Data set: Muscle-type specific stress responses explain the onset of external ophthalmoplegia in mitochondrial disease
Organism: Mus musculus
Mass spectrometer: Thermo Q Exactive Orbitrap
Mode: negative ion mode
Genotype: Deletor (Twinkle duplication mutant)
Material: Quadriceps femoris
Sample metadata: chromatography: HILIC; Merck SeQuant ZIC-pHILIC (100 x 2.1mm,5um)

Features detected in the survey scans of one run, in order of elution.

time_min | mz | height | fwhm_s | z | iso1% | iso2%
11.13 | 96.970 | 1.6e6 | 8 | - | - | -
11.13 | 173.515 | 8.9e5 | 13 | - | - | -
11.13 | 495.077 | 7.2e5 | 6 | - | - | -
11.13 | 62.013 | 5.1e5 | 21 | - | - | -
11.15 | 61.998 | 1.3e6 | 9 | - | - | -
11.17 | 267.074 | 6.2e6 | 10 | 1 | 16 | -
11.17 | 78.959 | 3.3e6 | 10 | - | - | -
11.17 | 695.593 | 5.2e5 | 8 | - | - | -
11.19 | 77.235 | 2.2e6 | 10 | - | - | -
11.19 | 133.014 | 1.6e6 | 8 | - | - | -
11.19 | 77.233 | 8.7e5 | 10 | - | - | -
11.19 | 138.980 | 8.2e5 | 10 | - | - | -
11.19 | 77.346 | 5.2e5 | 6 | - | - | -
11.19 | 239.034 | 5.1e5 | 10 | - | - | -
11.19 | 115.907 | 3.2e5 | 6 | - | - | -
11.21 | 459.032 | 3.2e6 | 12 | 1 | 12 | -
11.21 | 135.031 | 2.1e6 | 7 | - | - | -
11.21 | 347.063 | 1.5e6 | 14 | - | - | -
11.21 | 774.074 | 6.8e5 | 14 | - | - | -
11.21 | 346.869 | 6.1e5 | 16 | - | - | -
11.21 | 347.215 | 4.9e5 | 12 | - | - | -
11.21 | 86.762 | 3.6e5 | 12 | - | - | -
11.23 | 347.210 | 6.3e5 | 12 | - | - | -
11.23 | 211.002 | 5.5e5 | 9 | - | - | -
11.25 | 59.985 | 4.0e5 | 19 | - | - | -
11.26 | 488.059 | 6.8e5 | 8 | - | - | -
11.26 | 177.041 | 3.1e5 | 10 | - | - | -
11.28 | 140.012 | 2.1e6 | 10 | - | - | -
11.28 | 60.997 | 1.7e6 | 7 | - | - | -
11.28 | 60.955 | 4.9e5 | 48 | - | - | -
11.28 | 61.057 | 4.7e5 | 40 | - | - | -
11.30 | 114.056 | 2.7e5 | 9 | - | - | -
11.32 | 322.045 | 1.4e6 | 8 | - | - | -
11.32 | 124.008 | 3.2e5 | 15 | - | - | -
11.34 | 145.014 | 2.6e6 | 8 | - | - | -
11.34 | 503.162 | 2.2e6 | 20 | - | - | -
11.34 | 161.046 | 4.8e5 | 21 | - | - | -
11.36 | 445.017 | 7.3e6 | 8 | 1 | 15 | -
11.36 | 326.989 | 3.0e6 | 8 | - | - | -
11.36 | 103.004 | 2.6e6 | 8 | - | - | -
11.36 | 209.031 | 4.1e5 | 12 | - | - | -
11.36 | 135.066 | 2.8e5 | 14 | - | - | -
11.38 | 59.014 | 3.3e6 | 132 | - | - | -
11.38 | 542.994 | 1.4e6 | 8 | - | - | -
11.40 | 424.966 | 9.3e5 | 6 | - | - | -
11.40 | 640.973 | 7.0e5 | 8 | - | - | -
11.40 | 333.060 | 3.2e5 | 8 | - | - | -
11.42 | 341.109 | 5.3e5 | 20 | - | - | -
11.42 | 738.951 | 5.1e5 | 7 | - | - | -
11.42 | 194.874 | 3.8e5 | 33 | - | - | -
11.42 | 89.048 | 3.4e5 | 9 | - | - | -
11.44 | 601.140 | 2.6e6 | 15 | 1 | 23 | -
11.44 | 699.119 | 1.6e6 | 14 | - | - | -
11.44 | 357.000 | 5.3e5 | 7 | - | - | -
11.46 | 586.855 | 2.0e6 | 19 | - | - | -
11.46 | 98.974 | 1.9e6 | 24 | - | - | -
11.50 | 196.951 | 2.5e6 | 26 | - | - | -
11.50 | 187.002 | 7.2e5 | 30 | - | - | -
11.50 | 797.097 | 6.7e5 | 14 | - | - | -
11.52 | 488.878 | 3.9e6 | 21 | - | - | -
11.52 | 133.008 | 1.0e6 | 7 | - | - | -
11.54 | 60.990 | 1.9e6 | 6 | - | - | -
11.54 | 445.054 | 4.5e5 | 7 | - | - | -
11.54 | 256.236 | 4.0e5 | 59 | - | - | -
11.56 | 158.926 | 1.2e6 | 24 | - | - | -
11.56 | 194.937 | 6.4e5 | 17 | - | - | -
11.56 | 174.947 | 5.1e5 | 42 | - | - | -
11.58 | 275.022 | 9.5e5 | 8 | - | - | -
11.58 | 684.834 | 8.2e5 | 20 | - | - | -
11.58 | 195.019 | 3.9e5 | 31 | - | - | -
11.60 | 230.991 | 3.6e6 | 8 | - | - | -
11.60 | 94.981 | 1.3e6 | 24 | - | - | -
11.60 | 72.993 | 7.3e5 | 7 | - | - | -
11.60 | 91.022 | 4.6e5 | 56 | - | - | -
11.62 | 132.973 | 1.2e6 | 11 | - | - | -
11.64 | 121.030 | 1.0e6 | 82 | - | - | -
11.64 | 259.023 | 5.1e5 | 23 | - | - | -
11.66 | 71.014 | 4.0e6 | 12 | - | - | -
11.66 | 168.991 | 1.1e6 | 10 | - | - | -
11.66 | 194.956 | 6.7e5 | 8 | - | - | -
11.66 | 212.981 | 5.2e5 | 7 | - | - | -
11.66 | 392.905 | 5.1e5 | 26 | - | - | -
11.66 | 114.056 | 2.8e5 | 11 | - | - | -
11.68 | 289.033 | 4.4e5 | 5 | - | - | -
11.68 | 357.000 | 3.3e5 | 5 | - | - | -
11.70 | 96.996 | 6.2e5 | 25 | - | - | -
11.72 | 61.006 | 1.3e6 | 10 | - | - | -
11.72 | 512.823 | 4.1e5 | 25 | - | - | -
11.74 | 179.056 | 4.1e6 | 11 | 1 | 8 | -
11.78 | 60.009 | 7.1e5 | 8 | - | - | -
11.80 | 565.049 | 6.3e5 | 6 | - | - | -
11.82 | 135.030 | 2.9e6 | 15 | - | - | -
11.82 | 135.066 | 4.0e5 | 17 | - | - | -
11.84 | 96.945 | 7.2e5 | 27 | - | - | -
11.84 | 306.077 | 4.5e5 | 14 | - | - | -
11.86 | 207.015 | 1.7e6 | 10 | - | - | -
11.86 | 96.973 | 1.0e6 | 11 | - | - | -
11.94 | 362.051 | 4.5e6 | 11 | 1 | 13 | -
11.94 | 180.522 | 1.0e6 | 12 | - | - | -
11.94 | 558.006 | 7.4e5 | 6 | - | - | -
11.96 | 460.028 | 1.5e6 | 11 | - | - | -
11.96 | 203.104 | 1.2e6 | 12 | - | - | -
11.96 | 301.081 | 5.9e5 | 7 | - | - | -
11.96 | 101.061 | 3.6e5 | 27 | - | - | -
12.01 | 154.062 | 1.0e6 | 53 | - | - | -
12.01 | 103.041 | 3.9e5 | 6 | - | - | -
12.07 | 259.022 | 9.0e5 | 12 | - | - | -
12.07 | 356.999 | 4.5e5 | 11 | - | - | -
12.07 | 96.945 | 3.5e5 | 7 | - | - | -
12.09 | 151.038 | 5.3e5 | 9 | - | - | -
12.09 | 59.985 | 5.2e5 | 47 | - | - | -
12.09 | 426.022 | 3.3e5 | 18 | - | - | -
12.09 | 128.035 | 2.8e5 | 8 | - | - | -
12.11 | 306.077 | 3.3e5 | 32 | - | - | -
12.13 | 303.084 | 3.1e6 | 9 | 1 | 12 | -
12.13 | 401.061 | 1.4e6 | 9 | - | - | -
12.13 | 285.073 | 6.0e5 | 6 | - | - | -
12.13 | 392.981 | 3.2e5 | 7 | - | - | -
12.13 | 85.030 | 2.4e5 | 9 | - | - | -
12.15 | 60.988 | 2.1e6 | 5 | - | - | -
12.15 | 61.006 | 1.5e6 | 5 | - | - | -
12.15 | 61.044 | 9.1e5 | 26 | - | - | -
12.19 | 611.147 | 1.4e6 | 7 | 1 | 24 | -
12.21 | 305.069 | 5.4e5 | 13 | - | - | -
12.23 | 118.999 | 2.6e5 | 11 | - | - | -
12.25 | 89.002 | 4.7e5 | 79 | - | - | -
12.27 | 114.056 | 3.6e5 | 14 | - | - | -
12.29 | 59.014 | 2.7e6 | 19 | - | - | -
12.29 | 103.041 | 3.6e5 | 39 | - | - | -
12.31 | 390.900 | 2.8e5 | 9 | - | - | -
12.35 | 61.005 | 5.9e6 | 6 | - | - | -
12.35 | 165.041 | 6.8e5 | 31 | - | - | -
12.37 | 168.981 | 4.6e5 | 11 | - | - | -
12.39 | 135.066 | 2.3e5 | 12 | - | - | -
12.41 | 89.028 | 4.3e5 | 15 | - | - | -
12.41 | 71.014 | 2.6e5 | 11 | - | - | -
12.41 | 147.030 | 2.3e5 | 6 | - | - | -
12.43 | 254.982 | 4.7e5 | 12 | - | - | -
12.45 | 209.030 | 1.5e6 | 27 | - | - | -
12.49 | 59.997 | 2.5e5 | 11 | - | - | -
12.51 | 62.013 | 4.5e5 | 50 | - | - | -
12.51 | 306.005 | 2.6e5 | 7 | - | - | -
12.55 | 62.996 | 3.7e5 | 15 | - | - | -
12.59 | 60.988 | 2.1e6 | 13 | - | - | -
12.61 | 61.006 | 8.6e6 | 11 | - | - | -
12.61 | 205.036 | 3.6e5 | 20 | - | - | -
12.61 | 114.056 | 2.4e5 | 6 | - | - | -
12.63 | 59.014 | 3.1e6 | 42 | - | - | -
12.63 | 74.994 | 3.5e5 | 12 | - | - | -
12.65 | 336.016 | 4.7e6 | 10 | - | - | -
12.65 | 167.504 | 9.0e5 | 7 | - | - | -
12.65 | 124.007 | 3.1e5 | 13 | - | - | -
12.65 | 135.066 | 2.7e5 | 23 | - | - | -
12.67 | 88.988 | 1.1e6 | 12 | - | - | -
12.71 | 115.040 | 3.2e5 | 18 | - | - | -
12.73 | 138.971 | 4.3e5 | 10 | - | - | -
12.73 | 89.048 | 4.3e5 | 47 | - | - | -
12.77 | 85.030 | 7.7e5 | 14 | - | - | -
12.77 | 174.013 | 7.0e5 | 11 | - | - | -
12.77 | 196.923 | 6.9e5 | 8 | - | - | -
12.79 | 194.928 | 6.8e6 | 10 | - | - | -
12.81 | 98.956 | 5.5e5 | 10 | - | - | -
12.81 | 101.025 | 2.6e5 | 27 | - | - | -
12.83 | 129.020 | 2.9e6 | 12 | - | - | -
12.85 | 194.937 | 1.1e6 | 16 | - | - | -
12.85 | 143.108 | 5.0e5 | 17 | - | - | -
12.85 | 135.031 | 4.5e5 | 18 | - | - | -
12.87 | 111.009 | 4.6e5 | 16 | - | - | -
12.91 | 74.025 | 4.3e5 | 36 | - | - | -
12.93 | 60.998 | 2.6e6 | 10 | - | - | -
12.93 | 60.988 | 2.1e6 | 14 | - | - | -
12.93 | 176.936 | 3.3e5 | 8 | - | - | -
12.97 | 103.015 | 4.2e5 | 20 | - | - | -
12.99 | 62.013 | 4.1e5 | 19 | - | - | -
12.99 | 59.997 | 3.9e5 | 64 | - | - | -
13.00 | 89.003 | 4.5e5 | 30 | - | - | -
13.03 | 75.009 | 5.4e5 | 55 | - | - | -
13.06 | 193.024 | 3.4e5 | 30 | - | - | -
13.06 | 103.041 | 2.9e5 | 18 | - | - | -
13.14 | 209.030 | 3.0e5 | 11 | - | - | -
13.16 | 143.108 | 3.4e5 | 26 | - | - | -
13.16 | 114.056 | 2.5e5 | 12 | - | - | -
13.18 | 62.013 | 2.8e5 | 7 | - | - | -
13.24 | 61.006 | 5.0e6 | 6 | - | - | -
13.24 | 176.936 | 5.3e5 | 21 | - | - | -
13.26 | 61.005 | 8.5e6 | 6 | - | - | -
13.26 | 59.014 | 2.8e6 | 21 | - | - | -
13.26 | 101.061 | 3.5e5 | 65 | - | - | -
13.26 | 256.236 | 3.1e5 | 31 | - | - | -
13.28 | 60.942 | 1.1e6 | 41 | - | - | -
13.30 | 96.970 | 6.7e6 | 25 | - | - | -
13.30 | 194.947 | 1.2e6 | 29 | - | - | -
13.30 | 59.985 | 4.4e5 | 54 | - | - | -
13.32 | 60.021 | 3.6e5 | 101 | - | - | -
13.36 | 84.009 | 1.9e6 | 215 | - | - | -
13.36 | 61.057 | 4.5e5 | 31 | - | - | -
13.40 | 283.264 | 5.1e5 | 17 | - | - | -
13.40 | 191.016 | 4.0e5 | 8 | - | - | -
13.44 | 89.024 | 1.4e6 | 13 | - | - | -
13.46 | 135.066 | 3.5e5 | 12 | - | - | -
13.50 | 59.997 | 2.7e5 | 17 | - | - | -
13.54 | 347.040 | 2.8e5 | 13 | - | - | -
13.56 | 61.005 | 4.9e6 | 4 | - | - | -
13.56 | 80.965 | 5.1e5 | 32 | - | - | -
13.56 | 209.031 | 2.8e5 | 12 | - | - | -
13.58 | 129.020 | 8.9e5 | 9 | - | - | -
13.60 | 61.006 | 7.8e6 | 6 | - | - | -
13.62 | 60.942 | 1.0e6 | 12 | - | - | -
13.62 | 89.027 | 6.7e5 | 8 | - | - | -
13.62 | 173.009 | 5.5e5 | 11 | - | - | -
13.64 | 60.988 | 1.9e6 | 8 | - | - | -
13.64 | 60.987 | 1.1e6 | 15 | - | - | -
13.64 | 85.030 | 4.6e5 | 20 | - | - | -
13.64 | 191.015 | 3.7e5 | 9 | - | - | -
13.64 | 73.030 | 2.5e5 | 9 | - | - | -
13.72 | 61.006 | 7.5e6 | 4 | - | - | -
13.72 | 59.014 | 2.9e6 | 21 | - | - | -
13.72 | 89.048 | 3.0e5 | 21 | - | - | -
13.74 | 61.006 | 5.6e6 | 6 | - | - | -
13.74 | 345.215 | 3.8e5 | 14 | - | - | -
13.76 | 60.980 | 4.8e6 | 6 | - | - | -
13.76 | 60.988 | 2.1e6 | 22 | - | - | -
13.76 | 94.993 | 2.4e5 | 12 | - | - | -
13.80 | 96.970 | 5.2e6 | 22 | - | - | -
13.80 | 60.010 | 9.6e5 | 7 | - | - | -
13.80 | 209.030 | 4.3e5 | 19 | - | - | -
13.82 | 116.072 | 6.0e5 | 13 | - | - | -
13.82 | 101.025 | 3.4e5 | 30 | - | - | -
13.82 | 74.025 | 3.4e5 | 26 | - | - | -
13.89 | 60.982 | 1.3e6 | 4 | - | - | -
13.93 | 89.028 | 5.8e5 | 17 | - | - | -
13.95 | 89.002 | 4.5e5 | 56 | - | - | -
13.95 | 89.048 | 3.5e5 | 9 | - | - | -
13.95 | 191.016 | 3.5e5 | 11 | - | - | -
13.99 | 60.981 | 4.4e6 | 9 | - | - | -
14.01 | 131.083 | 6.6e5 | 14 | - | - | -
14.01 | 59.025 | 5.6e5 | 50 | - | - | -
14.01 | 101.061 | 3.4e5 | 9 | - | - | -
14.03 | 60.988 | 1.9e6 | 14 | - | - | -
14.03 | 283.264 | 3.8e5 | 23 | - | - | -
14.05 | 85.030 | 2.8e5 | 15 | - | - | -
14.09 | 202.943 | 2.7e5 | 13 | - | - | -
14.13 | 157.124 | 5.2e5 | 26 | - | - | -
14.13 | 74.025 | 3.6e5 | 12 | - | - | -
14.25 | 61.006 | 4.3e6 | 10 | - | - | -
14.33 | 89.047 | 4.1e5 | 66 | - | - | -
14.33 | 176.936 | 3.2e5 | 11 | - | - | -
14.35 | 292.923 | 3.1e5 | 21 | - | - | -
14.37 | 59.014 | 2.7e6 | 10 | - | - | -
14.39 | 59.997 | 3.6e5 | 78 | - | - | -
14.41 | 209.030 | 2.5e5 | 8 | - | - | -
14.43 | 84.009 | 2.0e6 | 122 | - | - | -
14.43 | 62.013 | 4.2e5 | 100 | - | - | -
14.45 | 59.014 | 2.7e6 | 5 | - | - | -
14.47 | 60.987 | 1.4e6 | 7 | - | - | -
14.47 | 61.044 | 1.1e6 | 14 | - | - | -
14.47 | 75.009 | 5.4e5 | 51 | - | - | -
14.47 | 143.108 | 4.0e5 | 16 | - | - | -
14.47 | 91.668 | 2.2e5 | 11 | - | - | -
14.49 | 90.972 | 2.0e5 | 8 | - | - | -
14.57 | 347.040 | 2.3e5 | 7 | - | - | -
14.67 | 256.236 | 2.8e5 | 30 | - | - | -
14.69 | 89.048 | 3.8e5 | 20 | - | - | -
14.75 | 59.014 | 3.2e6 | 8 | - | - | -
14.79 | 283.264 | 2.9e5 | 14 | - | - | -
14.83 | 61.006 | 7.7e6 | 5 | - | - | -
14.83 | 115.040 | 2.8e5 | 14 | - | - | -
14.85 | 157.124 | 5.1e5 | 17 | - | - | -
15.00 | 96.970 | 3.2e6 | 25 | - | - | -
15.00 | 103.041 | 3.3e5 | 19 | - | - | -
15.00 | 59.985 | 2.5e5 | 9 | - | - | -
15.02 | 89.048 | 4.0e5 | 12 | - | - | -
15.02 | 101.061 | 3.3e5 | 40 | - | - | -
15.04 | 165.041 | 2.0e5 | 7 | - | - | -
15.06 | 61.005 | 7.5e6 | 4 | - | - | -
15.06 | 347.040 | 3.0e5 | 8 | - | - | -
15.10 | 154.062 | 4.8e5 | 16 | - | - | -
15.14 | 135.066 | 3.3e5 | 26 | - | - | -
15.18 | 60.988 | 1.6e6 | 6 | - | - | -
15.20 | 59.014 | 3.1e6 | 37 | - | - | -
15.20 | 60.021 | 3.6e5 | 275 | - | - | -
15.20 | 117.020 | 2.9e5 | 14 | - | - | -
15.22 | 89.022 | 5.9e5 | 6 | - | - | -
15.22 | 114.056 | 2.4e5 | 15 | - | - | -
15.28 | 87.045 | 2.2e5 | 8 | - | - | -
15.38 | 61.006 | 6.7e6 | 5 | - | - | -
15.38 | 237.125 | 2.6e5 | 14 | - | - | -
15.42 | 89.022 | 5.8e5 | 11 | - | - | -
15.42 | 89.047 | 3.7e5 | 26 | - | - | -
15.46 | 59.014 | 2.6e6 | 7 | - | - | -
15.46 | 283.264 | 2.8e5 | 20 | - | - | -
15.46 | 115.040 | 2.4e5 | 11 | - | - | -
15.48 | 96.970 | 2.5e6 | 11 | - | - | -
15.48 | 62.013 | 4.2e5 | 39 | - | - | -
15.52 | 89.003 | 3.3e5 | 8 | - | - | -
15.52 | 91.668 | 1.7e5 | 11 | - | - | -
15.60 | 89.022 | 5.6e5 | 8 | - | - | -
15.60 | 59.025 | 4.1e5 | 28 | - | - | -
15.60 | 101.025 | 2.4e5 | 7 | - | - | -
15.62 | 129.056 | 4.7e5 | 45 | - | - | -
15.62 | 143.108 | 2.8e5 | 9 | - | - | -
15.67 | 60.997 | 1.9e6 | 9 | - | - | -
15.67 | 103.041 | 3.0e5 | 22 | - | - | -
15.69 | 131.083 | 1.1e6 | 15 | - | - | -
15.71 | 61.006 | 3.4e6 | 7 | - | - | -
15.71 | 115.040 | 3.3e5 | 14 | - | - | -
15.85 | 89.047 | 3.8e5 | 56 | - | - | -
15.91 | 60.981 | 5.8e6 | 6 | - | - | -
15.93 | 61.005 | 3.1e6 | 6 | - | - | -
15.93 | 89.002 | 3.8e5 | 42 | - | - | -
15.93 | 194.947 | 3.3e5 | 18 | - | - | -
15.95 | 143.108 | 2.8e5 | 19 | - | - | -
15.95 | 135.066 | 2.6e5 | 11 | - | - | -
15.97 | 89.022 | 5.0e5 | 7 | - | - | -
15.97 | 133.014 | 1.9e5 | 5 | - | - | -
16.01 | 61.031 | 5.1e5 | 37 | - | - | -
16.01 | 59.025 | 4.3e5 | 8 | - | - | -
16.01 | 60.929 | 4.3e5 | 38 | - | - | -
16.03 | 59.014 | 3.1e6 | 20 | - | - | -
16.03 | 101.025 | 3.3e5 | 13 | - | - | -
16.03 | 60.022 | 3.1e5 | 13 | - | - | -
16.05 | 62.013 | 3.5e5 | 7 | - | - | -
16.07 | 136.950 | 2.9e5 | 31 | - | - | -
16.09 | 192.023 | 3.3e5 | 23 | - | - | -
16.11 | 85.030 | 2.9e5 | 18 | - | - | -
16.13 | 60.989 | 1.6e6 | 12 | - | - | -
16.15 | 115.040 | 2.6e5 | 17 | - | - | -
16.19 | 114.056 | 2.4e5 | 7 | - | - | -
16.23 | 60.998 | 2.1e6 | 14 | - | - | -
16.25 | 59.014 | 2.7e6 | 8 | - | - | -
16.25 | 143.108 | 2.4e5 | 14 | - | - | -
16.35 | 157.123 | 6.2e5 | 32 | - | - | -
16.39 | 61.006 | 7.7e6 | 8 | - | - | -
16.41 | 60.981 | 8.3e6 | 10 | - | - | -
16.41 | 59.014 | 2.8e6 | 8 | - | - | -
16.41 | 74.025 | 2.5e5 | 11 | - | - | -
16.49 | 89.047 | 3.7e5 | 37 | - | - | -
16.49 | 62.013 | 3.2e5 | 12 | - | - | -
16.51 | 103.041 | 2.9e5 | 41 | - | - | -
16.53 | 71.014 | 2.9e5 | 29 | - | - | -
16.59 | 60.980 | 7.9e6 | 5 | - | - | -
16.59 | 74.994 | 7.2e5 | 7 | - | - | -
16.59 | 101.061 | 2.7e5 | 10 | - | - | -
16.61 | 59.985 | 4.1e5 | 38 | - | - | -
16.61 | 101.025 | 3.9e5 | 55 | - | - | -
16.63 | 89.002 | 3.4e5 | 22 | - | - | -
16.67 | 61.006 | 7.1e6 | 12 | - | - | -
16.69 | 89.002 | 4.0e5 | 24 | - | - | -
16.75 | 90.972 | 2.2e5 | 18 | - | - | -
16.83 | 60.988 | 1.9e6 | 13 | - | - | -
16.85 | 143.108 | 4.5e5 | 20 | - | - | -
16.85 | 89.047 | 3.8e5 | 84 | - | - | -
16.89 | 237.124 | 3.2e5 | 12 | - | - | -
16.91 | 194.947 | 3.7e5 | 31 | - | - | -
16.93 | 101.061 | 3.7e5 | 12 | - | - | -
16.95 | 120.972 | 2.1e5 | 5 | - | - | -
16.97 | 60.980 | 8.0e6 | 8 | - | - | -
16.97 | 103.041 | 2.4e5 | 16 | - | - | -
17.01 | 59.025 | 4.7e5 | 29 | - | - | -
17.07 | 116.072 | 4.2e5 | 60 | - | - | -
17.07 | 89.002 | 3.6e5 | 25 | - | - | -
17.09 | 59.014 | 2.9e6 | 55 | - | - | -
17.13 | 103.041 | 3.3e5 | 24 | - | - | -
17.13 | 59.997 | 3.1e5 | 49 | - | - | -
17.19 | 101.061 | 3.7e5 | 46 | - | - | -
17.19 | 143.108 | 3.4e5 | 34 | - | - | -
17.19 | 135.066 | 1.9e5 | 19 | - | - | -
17.23 | 84.009 | 1.3e6 | 141 | - | - | -
17.23 | 120.972 | 3.1e5 | 8 | - | - | -
17.25 | 89.022 | 5.2e5 | 25 | - | - | -
17.25 | 62.013 | 4.6e5 | 18 | - | - | -
17.27 | 136.950 | 2.7e5 | 31 | - | - | -
17.33 | 89.002 | 3.5e5 | 44 | - | - | -
17.37 | 120.972 | 2.9e5 | 8 | - | - | -
17.43 | 237.125 | 2.4e5 | 10 | - | - | -
17.45 | 74.025 | 2.8e5 | 10 | - | - | -
17.53 | 60.955 | 4.9e5 | 16 | - | - | -
17.53 | 61.057 | 3.4e5 | 8 | - | - | -
17.57 | 101.025 | 2.5e5 | 13 | - | - | -
17.59 | 60.990 | 2.9e6 | 7 | - | - | -
17.59 | 59.997 | 3.7e5 | 48 | - | - | -
17.63 | 62.013 | 2.9e5 | 10 | - | - | -
17.65 | 59.025 | 4.0e5 | 18 | - | - | -
17.73 | 60.981 | 7.5e6 | 7 | - | - | -
17.79 | 61.006 | 8.3e6 | 8 | - | - | -
17.81 | 78.959 | 3.0e5 | 29 | - | - | -
17.85 | 120.973 | 2.4e5 | 16 | - | - | -
17.87 | 85.030 | 3.0e5 | 24 | - | - | -
18.05 | 73.030 | 2.2e5 | 8 | - | - | -
18.07 | 59.014 | 3.2e6 | 61 | - | - | -
18.07 | 78.959 | 2.7e5 | 18 | - | - | -
18.09 | 61.006 | 7.4e6 | 5 | - | - | -
18.09 | 136.950 | 2.9e5 | 14 | - | - | -
18.23 | 80.965 | 4.3e5 | 19 | - | - | -
18.27 | 60.989 | 1.8e6 | 14 | - | - | -
18.31 | 89.022 | 5.9e5 | 13 | - | - | -
18.31 | 89.028 | 5.0e5 | 20 | - | - | -
18.31 | 85.030 | 2.8e5 | 13 | - | - | -
18.35 | 59.985 | 4.0e5 | 36 | - | - | -
18.45 | 61.006 | 7.1e6 | 5 | - | - | -
